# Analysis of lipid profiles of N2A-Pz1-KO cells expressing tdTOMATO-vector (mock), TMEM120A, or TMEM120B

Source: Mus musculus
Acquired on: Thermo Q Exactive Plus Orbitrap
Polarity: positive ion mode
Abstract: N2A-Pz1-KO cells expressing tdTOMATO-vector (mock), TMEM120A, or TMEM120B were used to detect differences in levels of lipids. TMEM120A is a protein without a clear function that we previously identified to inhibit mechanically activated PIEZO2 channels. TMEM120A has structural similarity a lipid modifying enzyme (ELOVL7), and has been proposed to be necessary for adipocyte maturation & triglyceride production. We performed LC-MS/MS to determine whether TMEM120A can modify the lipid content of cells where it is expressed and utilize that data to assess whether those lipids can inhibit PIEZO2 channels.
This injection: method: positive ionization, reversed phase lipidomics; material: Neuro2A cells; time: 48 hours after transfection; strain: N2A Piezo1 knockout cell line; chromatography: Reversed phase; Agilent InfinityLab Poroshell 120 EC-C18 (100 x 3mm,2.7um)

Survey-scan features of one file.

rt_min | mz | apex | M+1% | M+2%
22.67 | 240.987 | 1.9e5 | - | -
22.70 | 301.044 | 4.4e5 | - | -
22.71 | 496.956 | 3.5e5 | - | -
22.74 | 338.967 | 1.7e6 | - | -
22.74 | 414.953 | 3.0e5 | - | -
22.79 | 220.057 | 5.1e5 | - | -
22.79 | 205.086 | 1.9e5 | - | -
22.82 | 338.967 | 1.6e6 | - | -
22.82 | 335.032 | 3.4e5 | - | -
22.82 | 356.978 | 2.5e5 | 9 | -
22.82 | 377.079 | 2.0e5 | - | -
22.87 | 338.967 | 1.5e6 | - | -
22.87 | 219.017 | 1.5e6 | - | -
23.00 | 225.107 | 3.8e5 | - | -
23.04 | 205.086 | 1.9e5 | - | -
23.12 | 262.981 | 1.4e6 | - | -
23.20 | 262.981 | 1.4e6 | - | -
23.26 | 203.113 | 4.9e5 | - | -
23.33 | 225.071 | 4.4e5 | - | -
23.36 | 203.113 | 4.6e5 | - | -
23.42 | 203.076 | 8.7e5 | - | -
23.43 | 225.071 | 4.6e5 | - | -
23.43 | 205.065 | 2.6e5 | - | -
23.54 | 225.071 | 4.6e5 | - | -
23.56 | 203.113 | 4.7e5 | - | -
23.58 | 262.981 | 1.3e6 | - | -
23.63 | 262.981 | 1.3e6 | - | -
23.64 | 203.113 | 4.7e5 | - | -
23.78 | 225.071 | 4.6e5 | - | -
23.86 | 205.086 | 1.9e5 | - | -
